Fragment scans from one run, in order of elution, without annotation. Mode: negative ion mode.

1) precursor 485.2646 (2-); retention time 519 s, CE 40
253.216:100 219.798:90 227.201:89 219.771:63 485.263:60 152.994:58 78.958:32 779.386:28 717.335:26 552.298:24 304.449:24 168.275:21 315.881:21 446.773:21 68.206:20 85.290:19

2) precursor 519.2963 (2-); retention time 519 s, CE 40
254.220:100 451.265:92 253.217:42 267.233:28 78.958:17 152.995:16 196.037:10 519.297:8 217.631:8 140.010:5 227.201:5 450.263:4 452.270:3 217.657:3 197.041:3 268.237:2 771.357:2 214.048:2

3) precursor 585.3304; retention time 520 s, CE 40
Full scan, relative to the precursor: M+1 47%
253.217:100 450.262:34 78.958:15 585.331:14 518.247:11 152.995:11 217.749:7 196.037:4 140.011:3 215.923:3 101.938:2 120.120:2

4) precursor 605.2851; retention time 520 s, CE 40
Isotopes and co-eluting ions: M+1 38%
152.995:100 78.958:51 218.109:33 407.222:30 115.919:10 605.287:7 218.084:6 96.969:6 306.003:5 130.944:4 63.020:4 116.975:3

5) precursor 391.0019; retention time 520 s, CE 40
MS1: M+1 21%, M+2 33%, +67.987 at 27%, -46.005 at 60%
219.210:100 266.985:18 378.155:15 94.894:14 340.140:14 330.982:14 264.992:12

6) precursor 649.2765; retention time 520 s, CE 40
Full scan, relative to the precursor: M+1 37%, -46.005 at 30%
78.958:100 152.995:52 171.006:30 649.278:29 381.907:12 196.037:11 230.064:11 125.879:10 104.953:9 126.170:9

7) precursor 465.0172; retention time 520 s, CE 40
267.233:100 253.217:20 268.238:17 78.958:12 227.201:9 224.839:6 96.959:5 224.817:4 436.265:4 196.038:4 362.427:4 267.206:2

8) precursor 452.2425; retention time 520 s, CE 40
255.223:100 254.220:64 253.217:63 78.958:27 227.201:15 112.984:9 196.037:8 140.011:6 217.834:5 198.042:5 80.962:4 248.961:4 197.041:4 152.995:3 214.047:2 142.014:2

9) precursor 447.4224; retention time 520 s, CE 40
174.955:100 146.960:48 242.943:37 118.964:5 141.041:5 157.825:5 190.975:5

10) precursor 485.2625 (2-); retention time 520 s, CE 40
227.201:100 253.217:72 152.995:61 78.958:46 303.437:27 309.604:19 84.914:17 147.918:16 174.997:16

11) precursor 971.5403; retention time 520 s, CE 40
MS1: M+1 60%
152.995:100 78.958:56 227.201:30 253.217:21 971.537:20 520.265:16 546.286:12 224.835:10 769.677:7 624.920:6 124.016:6 138.888:6 138.900:6 282.729:6

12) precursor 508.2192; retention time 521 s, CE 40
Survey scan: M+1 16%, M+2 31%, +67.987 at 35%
253.217:100 450.262:47 508.218:29 78.958:28 218.118:26 152.995:23 196.037:9 254.221:7 407.218:5 140.010:4 227.201:4 253.186:3 479.163:3 96.969:3 264.063:3

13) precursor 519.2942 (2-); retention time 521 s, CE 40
254.220:100 451.265:94 253.217:40 78.958:15 196.037:10 267.233:10 152.995:7 140.011:5 450.263:5 218.571:4 197.041:3 227.201:3

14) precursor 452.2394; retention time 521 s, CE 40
255.223:100 253.217:63 254.220:60 78.958:26 196.037:10 227.201:8 140.011:6 198.042:5 112.984:5 80.962:5 197.041:5 217.745:3 152.995:3

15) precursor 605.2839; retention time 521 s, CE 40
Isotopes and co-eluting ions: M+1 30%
152.995:100 78.958:63 407.221:36 218.205:25 115.919:17 130.943:12 116.920:7 218.179:6 605.287:5 96.968:5 253.216:5 171.005:4 306.003:4 408.230:3 100.932:3 131.943:3 533.146:3 55.911:3

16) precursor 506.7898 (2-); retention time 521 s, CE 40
218.022:100 253.217:86 152.995:79 255.231:77 267.233:73 241.217:66 78.958:40 438.264:38 506.791:31 227.201:25 268.234:20 450.262:19 284.972:15 295.264:14 467.824:12 217.996:11 609.053:11 303.452:10

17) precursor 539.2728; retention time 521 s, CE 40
218.130:100 227.201:92 78.958:59 152.995:40 477.275:31 130.943:16 495.285:11 228.203:11 106.016:9

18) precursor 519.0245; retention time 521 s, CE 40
253.217:100 450.262:57 451.266:39 254.220:38 78.958:21 196.037:12 140.011:6 267.233:4 152.995:4 50.029:2 214.047:2

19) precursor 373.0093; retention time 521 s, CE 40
174.955:100 269.002:90 248.993:77 307.203:68 228.989:66

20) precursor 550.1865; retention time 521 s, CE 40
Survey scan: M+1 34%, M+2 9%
78.958:100 550.187:64 152.995:63 196.894:34 253.217:25 179.891:18 178.883:18 514.167:14 141.959:13 99.924:12 115.920:12 532.174:10 407.219:10 180.899:8 114.948:7 235.917:6 222.933:6 205.930:5

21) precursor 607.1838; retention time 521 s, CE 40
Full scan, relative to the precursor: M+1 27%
307.999:100 78.958:98 351.988:46 233.961:27 218.273:26 152.995:16 208.931:15 196.037:12 491.212:12 326.010:11 194.915:9 308.037:9 130.943:8 320.358:6 249.958:6 420.693:6 238.079:6 109.042:5

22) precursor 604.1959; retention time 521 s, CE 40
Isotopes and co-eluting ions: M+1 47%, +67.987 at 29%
115.919:100 130.943:75 152.994:37 78.958:32 100.932:27 218.188:25 218.215:14 407.221:10 253.218:7 99.925:7 279.968:6 267.234:5 215.204:4 140.011:4 392.887:4 67.939:4

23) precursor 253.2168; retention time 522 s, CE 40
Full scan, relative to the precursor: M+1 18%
253.217:100 253.154:1 253.299:1 252.989:1

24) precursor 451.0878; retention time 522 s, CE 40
253.217:100 254.220:98 78.958:31 196.037:14 140.011:8 218.035:4 214.048:4 197.041:3 152.995:2

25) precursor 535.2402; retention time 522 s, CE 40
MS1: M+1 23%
253.217:100 78.958:49 61.987:48 152.995:44 227.201:44 450.262:38 535.237:30 219.109:23 196.037:15 307.070:5 140.010:5 164.926:5 407.452:4 70.913:3 247.835:3

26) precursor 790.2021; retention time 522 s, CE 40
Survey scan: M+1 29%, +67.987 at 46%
253.217:100 112.984:56 218.024:53 518.247:35 450.261:33 218.050:26 196.037:18 78.958:16 182.108:8 424.300:8 484.349:7 275.207:7

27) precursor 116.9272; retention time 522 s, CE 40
116.928:100 99.925:18 100.925:4

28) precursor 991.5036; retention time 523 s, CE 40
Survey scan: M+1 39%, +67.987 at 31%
253.217:100 450.262:64 78.958:17 196.037:11 217.941:9 518.251:9 923.520:8 140.010:5 254.220:4 152.995:2 451.264:2 669.296:2

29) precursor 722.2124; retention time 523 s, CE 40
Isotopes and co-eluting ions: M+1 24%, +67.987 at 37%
253.217:100 218.179:38 112.984:34 450.261:33 518.250:31 196.037:15 78.958:10 264.025:9 253.245:8 140.011:5 214.046:5 152.995:4 360.763:4 327.892:4 356.238:4

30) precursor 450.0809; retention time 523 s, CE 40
253.217:100 78.958:12 196.037:9 140.011:4 254.220:4 214.048:2

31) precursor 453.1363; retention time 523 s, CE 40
254.220:100 255.223:74 256.226:57 253.217:38 78.958:28 112.984:20 80.962:9 198.042:9 196.037:7 248.959:6 140.011:6 197.042:5 180.972:4 142.015:3 225.186:3 199.045:2 152.995:2

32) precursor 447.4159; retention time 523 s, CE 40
174.955:100 242.943:50 146.960:49 225.007:21 174.971:16 148.946:13 103.997:10 56.931:9

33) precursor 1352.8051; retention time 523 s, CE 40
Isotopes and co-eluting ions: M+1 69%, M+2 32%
450.262:100 253.217:97 196.037:7 140.011:4 254.220:4 451.268:4 214.048:2 253.248:2

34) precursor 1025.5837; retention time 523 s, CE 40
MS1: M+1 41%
152.995:100 78.958:72 267.233:51 560.299:31 1025.585:31 217.949:9 96.968:8 603.343:4 421.236:4 268.236:3 561.303:2 150.979:2

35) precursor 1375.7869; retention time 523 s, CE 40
253.217:100 450.263:45 254.221:33 924.521:30 451.265:24 923.518:18 196.037:10 221.283:9 140.011:6 450.329:3 214.048:3 390.696:2 569.142:2 418.193:2

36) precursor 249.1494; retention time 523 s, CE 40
249.150:100 112.984:99 205.159:34 79.956:14 228.989:5 180.972:2

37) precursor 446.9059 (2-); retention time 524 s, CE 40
174.955:100 242.944:36 146.961:31 218.600:28 457.189:12 224.838:11 218.569:9 428.785:9 730.043:9 392.636:8 92.482:8 218.640:8 413.531:8 534.584:8 201.129:7 75.551:7

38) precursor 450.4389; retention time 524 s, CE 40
253.217:100 78.958:14 196.037:9 140.011:4 254.221:4

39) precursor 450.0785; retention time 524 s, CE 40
253.217:100 78.958:14 196.037:9 140.011:5 254.220:4 214.048:2

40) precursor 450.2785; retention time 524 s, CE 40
253.217:100 78.958:14 196.037:9 254.221:5 140.011:4 214.048:2

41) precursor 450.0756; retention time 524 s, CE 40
253.218:100 78.958:18 196.037:9 140.011:5

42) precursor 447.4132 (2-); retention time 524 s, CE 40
174.955:100 218.560:78 146.960:38 242.943:33 174.939:16 253.217:14 85.056:11 78.958:11 648.609:10 394.807:9 66.722:9 225.007:8 190.622:7 121.621:7

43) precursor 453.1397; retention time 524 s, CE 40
254.221:100 255.223:75 256.226:63 253.217:45 78.958:28 112.984:22 198.042:10 80.962:9 140.011:7 248.960:7 196.037:7 197.041:5 142.015:5 180.972:5 152.994:3 225.185:2

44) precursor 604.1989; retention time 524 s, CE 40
115.919:100 130.943:87 152.995:42 78.958:27 100.932:27 217.749:15 407.221:12 253.217:7 267.233:4 67.891:4 54.032:3

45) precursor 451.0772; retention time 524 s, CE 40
253.217:100 254.220:29 78.958:13 196.037:11 140.011:5 214.048:2

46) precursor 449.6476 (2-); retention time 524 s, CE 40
253.217:100 78.958:9 196.037:8 140.011:4 214.048:2

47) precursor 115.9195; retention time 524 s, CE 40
115.920:100 99.925:32 100.925:1

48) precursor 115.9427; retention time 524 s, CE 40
99.925:100 100.925:5 115.944:4

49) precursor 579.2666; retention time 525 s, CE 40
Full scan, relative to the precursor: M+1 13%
152.995:100 78.958:61 381.204:49 579.270:8 96.968:6 253.217:3 407.221:3 227.201:3 171.006:3 196.037:3 534.220:2 152.974:2 381.260:2 129.018:2

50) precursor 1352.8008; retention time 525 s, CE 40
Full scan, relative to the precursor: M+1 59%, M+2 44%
450.262:100 253.217:94 196.037:7 451.267:5 140.011:4 221.262:3 254.220:3 253.186:3 253.248:3

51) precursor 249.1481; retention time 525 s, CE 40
249.150:100 112.984:81 205.159:35 79.956:11 228.988:3 180.972:2 221.268:2

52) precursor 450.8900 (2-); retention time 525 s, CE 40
253.217:100 254.220:10 78.958:10 196.037:9 140.010:4 214.048:2

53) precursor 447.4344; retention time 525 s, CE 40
174.955:100 218.134:64 146.960:62 242.942:49 218.107:43 227.274:10 55.006:10

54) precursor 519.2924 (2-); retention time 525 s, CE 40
254.220:100 451.266:97 253.217:42 78.958:14 196.037:11 267.233:8 152.995:6 140.011:5 450.263:5 197.040:3 227.200:2 218.118:2

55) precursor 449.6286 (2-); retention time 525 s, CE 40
253.217:100 78.958:10 196.037:9 140.011:4

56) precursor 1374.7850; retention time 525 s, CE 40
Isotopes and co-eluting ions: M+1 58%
253.217:100 450.263:46 923.516:36 196.038:10 140.011:5 924.521:3 254.220:2 152.995:2 696.888:2 377.928:2

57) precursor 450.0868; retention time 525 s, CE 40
253.217:100 78.958:15 196.037:9 140.011:5

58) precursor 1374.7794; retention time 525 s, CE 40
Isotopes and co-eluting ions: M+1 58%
253.217:100 450.262:49 923.515:38 196.037:7 140.010:4 254.221:3 182.790:3 694.778:3 576.924:3 272.942:3 109.885:2

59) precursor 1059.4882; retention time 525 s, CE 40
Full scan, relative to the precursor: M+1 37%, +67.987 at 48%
253.217:100 450.262:63 78.958:21 518.250:18 218.125:15 196.037:15 923.521:8 218.151:6 140.011:6 254.221:4 451.264:3 152.995:3 214.049:2 112.984:2 592.317:2 379.144:2 924.529:2 218.247:2

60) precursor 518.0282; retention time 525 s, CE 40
253.217:100 450.263:75 78.958:14 196.037:9 140.011:5 50.029:3

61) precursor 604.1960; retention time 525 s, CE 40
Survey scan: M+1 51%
115.919:100 130.943:84 152.995:34 100.932:27 78.958:25 407.219:13 217.747:13 279.968:8 224.827:7 253.219:6 78.962:4 73.995:4 55.035:4

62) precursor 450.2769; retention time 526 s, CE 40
253.217:100 78.958:15 196.037:9 140.011:4 254.221:3

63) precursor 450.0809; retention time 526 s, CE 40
253.217:100 78.958:11 196.037:8 140.011:4 254.221:3 214.048:2

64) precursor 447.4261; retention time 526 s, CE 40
174.955:100 146.960:61 242.943:42 100.901:9 308.309:8 342.755:8

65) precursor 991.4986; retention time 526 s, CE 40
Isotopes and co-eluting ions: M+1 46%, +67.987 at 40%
253.217:100 450.262:61 78.958:17 196.037:13 923.520:8 518.249:8 140.011:5 451.268:3 254.220:3 253.186:3 214.048:3 669.291:2 152.994:2 406.222:2

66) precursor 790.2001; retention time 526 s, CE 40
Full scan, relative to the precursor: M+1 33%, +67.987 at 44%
253.217:100 112.984:64 518.250:49 450.262:45 196.037:19 78.958:14 140.011:12 378.937:10 163.990:9 254.916:9

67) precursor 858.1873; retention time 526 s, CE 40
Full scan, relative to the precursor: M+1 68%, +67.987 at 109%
253.216:100 112.984:99 450.265:48 78.958:31 518.251:24 224.843:23 444.256:19 224.822:19 196.037:19 644.396:18 180.974:18 248.960:18 273.873:16 173.967:13 208.233:13 223.163:12

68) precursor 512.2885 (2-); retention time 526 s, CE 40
267.233:100 512.288:44 152.995:38 78.958:16 757.347:10 268.236:8 218.154:5 387.172:3 603.335:3 378.167:3 196.037:3 560.296:3 464.278:2

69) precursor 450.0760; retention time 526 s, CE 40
253.217:100 78.958:14 196.037:9 140.011:5 214.048:2 254.221:2

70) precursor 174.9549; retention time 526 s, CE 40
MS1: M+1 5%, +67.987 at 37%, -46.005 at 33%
146.960:100 118.965:36 174.955:14 160.976:6

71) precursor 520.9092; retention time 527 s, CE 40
227.201:100 253.217:77 112.984:72 452.268:49 78.958:48 152.995:46 255.223:40 254.221:31 292.059:28 248.960:26 218.090:22 316.947:14 228.205:13 180.972:9 267.233:7 268.237:6 196.037:6 450.263:5

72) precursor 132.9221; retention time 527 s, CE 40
115.920:100 132.922:10 116.919:8 117.917:7 100.932:6

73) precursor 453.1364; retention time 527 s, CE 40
112.984:100 254.220:35 248.960:30 255.223:28 256.226:21 218.277:16 180.972:15 253.218:13 78.958:12 225.185:5 255.252:3 152.995:3 198.041:3 316.946:2 338.654:2

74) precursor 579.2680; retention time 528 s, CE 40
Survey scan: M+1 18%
152.995:100 78.958:62 381.205:47 217.833:11 217.795:8 579.273:6 102.956:6 253.216:4 96.968:4 227.201:4 382.210:4 112.984:3 303.090:2 152.965:2 180.796:2

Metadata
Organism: Edwardsiella tarda
Mass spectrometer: Agilent 6470A
Sample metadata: material: Bacterial cells; medium: M9 minimal medium; treatment: exogenous L-arginine; strain: ATCC 15947; time: 5 h; sample source: Wild-type
Title: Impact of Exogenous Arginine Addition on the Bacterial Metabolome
